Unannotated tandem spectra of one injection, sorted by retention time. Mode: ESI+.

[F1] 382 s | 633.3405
dominant	319.222	337.104
major	338.103
minor	207.097	320.217	337.229

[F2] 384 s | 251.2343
dominant	251.233
major	95.082	169.159
minor	109.104	141.019	141.128	151.145	153.114	169.095	170.151	232.142	233.190	234.234	245.120
trace	195.173

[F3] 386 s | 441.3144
dominant	441.320
minor	113.111	121.068	125.131	133.050	133.084	149.054	175.150	177.112	191.111	199.098	209.133	225.102	231.103	233.160	247.182	247.205	253.057	254.145	265.151	315.176	355.268	369.356	377.294	393.296	426.331	439.225	439.339

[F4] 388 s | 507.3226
dominant	507.327
major	133.085	327.205
minor	89.063	111.114	113.132	165.089	177.108	181.192	210.075	271.253	316.296	327.136	331.175	375.195	381.178	491.326	504.339	505.234
trace	85.103	89.041	90.047	215.180	259.121	376.209	415.252	487.306	487.346

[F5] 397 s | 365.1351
dominant	365.137
minor	133.088
trace	81.069	95.082	99.116	101.023	103.040	116.060	119.076	123.113	145.109	159.122	163.047	177.118	185.134	191.180	195.110	199.147	211.163	219.194	243.104	245.215	253.040	273.249	303.060	303.264	307.267	345.663

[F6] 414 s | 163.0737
dominant	163.073
major	91.057	105.028
minor	92.738

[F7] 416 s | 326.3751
dominant	326.374
minor	186.217
trace	81.068	95.072	97.104	109.110	111.113	123.119	147.066	153.115	155.169	160.986	167.126	178.999	181.058	181.128	184.210	186.187	207.162	211.213	233.070	233.192	247.245	267.263	273.273	291.266	307.262	309.281

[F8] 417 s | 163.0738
dominant	163.073
major	105.033

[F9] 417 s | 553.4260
dominant	133.083	177.110	371.220	553.422
major	89.060	141.161	183.216	204.054	207.096	221.136	227.081	229.157	255.221	265.137	268.146	271.264	295.196	309.191	315.285	327.187	341.102	371.173	372.211	379.193	421.339	457.415
minor	261.099	359.279

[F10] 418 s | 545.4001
dominant	545.401
major	337.103
trace	149.129	219.096	222.097	227.176	228.116	233.072	272.161	279.219	287.137	309.148	311.182	329.202	331.222	337.037	337.063	338.115	339.101	355.215	391.173	465.366	509.325	541.495	543.295	543.327	543.383	543.496

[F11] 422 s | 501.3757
dominant	501.374
minor	499.366
trace	117.056	171.081	175.114	181.053	188.070	211.033	214.121	233.180	261.098	262.101	263.123	263.162	267.144	294.180	305.163	309.210	310.221	327.115	344.254	372.300	401.670	425.312	453.313	498.346	498.371	499.257

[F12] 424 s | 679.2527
dominant	365.136
major	337.102	366.142	677.478
minor	338.104

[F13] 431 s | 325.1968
dominant	325.197
minor	121.100
trace	111.078	172.144	177.093	186.217	194.785	205.200	216.933	271.228	291.273	304.268	322.894

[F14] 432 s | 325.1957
dominant	325.197
minor	221.190	224.170	283.263	317.222
trace	186.219	212.146	228.737	265.262	273.259	299.240	304.173	307.275

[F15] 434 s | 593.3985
dominant	593.406
major	411.363	412.356	431.385
minor	85.028	161.136	197.138	221.141	277.197	295.214	299.257	395.302	395.363	396.372	397.380	413.360	414.339	429.360	430.380	432.394	465.260	573.411	590.423	591.313	591.414
trace	199.087	239.139	431.305

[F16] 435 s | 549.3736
dominant	337.102	549.376
major	338.111
minor	233.076	337.038	530.332	547.356
trace	85.100	95.045	121.062	163.150	180.073	193.088	218.119	242.173	243.177	260.167	261.011	262.103	338.053	339.101	340.137	390.231	411.223	421.232	499.197	525.324	531.317

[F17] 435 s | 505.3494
dominant	505.347
minor	173.126	279.225
trace	87.044	117.086	135.110	151.096	157.091	177.115	185.048	208.092	217.131	225.160	233.139	257.048	267.159	291.162	337.162	361.201	370.293	377.151	460.288	461.342	469.359	484.391	502.342	503.166	503.353

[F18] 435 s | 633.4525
dominant	633.446
major	631.410
minor	261.119	307.241	337.109	631.270
trace	131.070	161.083	175.108	197.114	201.039	227.135	243.122	289.142	335.225	338.085	357.019	367.104	379.251	397.214	411.152	421.150	431.395	558.312	630.308	630.416	630.461	631.331

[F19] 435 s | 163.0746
dominant	163.074
major	105.035

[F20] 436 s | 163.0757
dominant	163.073
major	105.034
minor	106.030	161.095

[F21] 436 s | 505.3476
dominant	505.346
minor	101.060	113.100	143.107	175.121	199.135	237.205	243.120	262.135	503.372	503.405
trace	101.028	124.110	141.095	155.106	191.126	233.079	241.146	267.144	279.061	289.171	299.180	316.170	381.186	426.227	487.366	502.358	503.282

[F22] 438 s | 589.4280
dominant	589.426
major	279.062	411.363
minor	85.105	125.060	149.060	171.074	225.168	228.171	257.075	257.243	275.195	277.210	289.131	329.213	345.119	363.172	375.701	401.245	407.225	412.355	429.357	431.394	437.214	475.153	490.348	586.395	587.341

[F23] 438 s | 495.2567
dominant	495.262
minor	137.121	203.185	235.201	245.161	251.014	272.007	289.167	307.094	325.210	331.166	337.100	338.118	343.221	353.177	371.330	395.340	439.199	440.191	441.139	441.208	465.385	479.352	479.401	480.349	493.286	493.322	493.358

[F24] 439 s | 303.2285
dominant	145.091
major	183.111	230.097	244.225
minor	289.972

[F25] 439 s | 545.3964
dominant	337.097	545.391
major	233.079	321.241
minor	109.101	147.821	149.096	163.078	177.123	193.117	251.103	287.205	309.666	313.199	325.206	329.193	337.024	356.212	377.306	433.190	447.310	485.377	501.366	525.343	526.409	527.331	542.310	543.390

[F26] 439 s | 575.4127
dominant	337.105	365.139	575.415
major	81.068	261.117	338.117	366.138	573.387
minor	117.095	165.128	175.088	233.075	233.176	263.124	273.230	291.209	292.212	337.047	337.194	357.251	397.328	413.347	413.391	437.209	541.387	573.162	573.313	573.447

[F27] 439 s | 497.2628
dominant	385.148	441.210
major	217.078	233.182	261.109	322.267	329.094	385.100	386.144	438.055	442.213	479.391	494.363	495.260	495.346	495.388
minor	124.999	214.066	255.170	277.164	356.290	359.265	378.320	399.265	441.106	442.303	445.474	477.330

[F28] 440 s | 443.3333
dominant	443.334
major	233.078
minor	85.100	93.066	98.060	109.097	125.139	171.067	189.159	203.181	221.155	221.230	227.122	243.138	245.238	269.233	297.171	307.225	315.096	319.204	320.184	333.104	337.200	382.343	423.319	424.377	441.317	441.375

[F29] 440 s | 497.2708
dominant	497.273
major	365.195	495.239
minor	97.104	137.129	164.113	183.181	187.081	200.151	205.132	211.115	229.206	233.073	261.113	269.144	277.205	295.233	329.194	337.076	365.149	393.180	441.145	441.200	479.361	479.423	495.157	495.307	495.370

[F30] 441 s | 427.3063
dominant	427.305
minor	85.072	135.115	157.109	167.018	167.082	182.115	187.073	189.000	191.159	193.136	201.130	201.164	215.167	229.150	243.171	249.226	269.101	279.201	280.213	281.261	287.189	355.244	367.298	409.355	410.321	425.241	425.322

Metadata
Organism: Homo sapiens
Acquired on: maXis
Clinical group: deceased
Extract: 80% methanol
Method: reverse phase C18, positive ESI, maXis II
Treatment: decomposition of donor body outdoors
Material: skin swab
Study: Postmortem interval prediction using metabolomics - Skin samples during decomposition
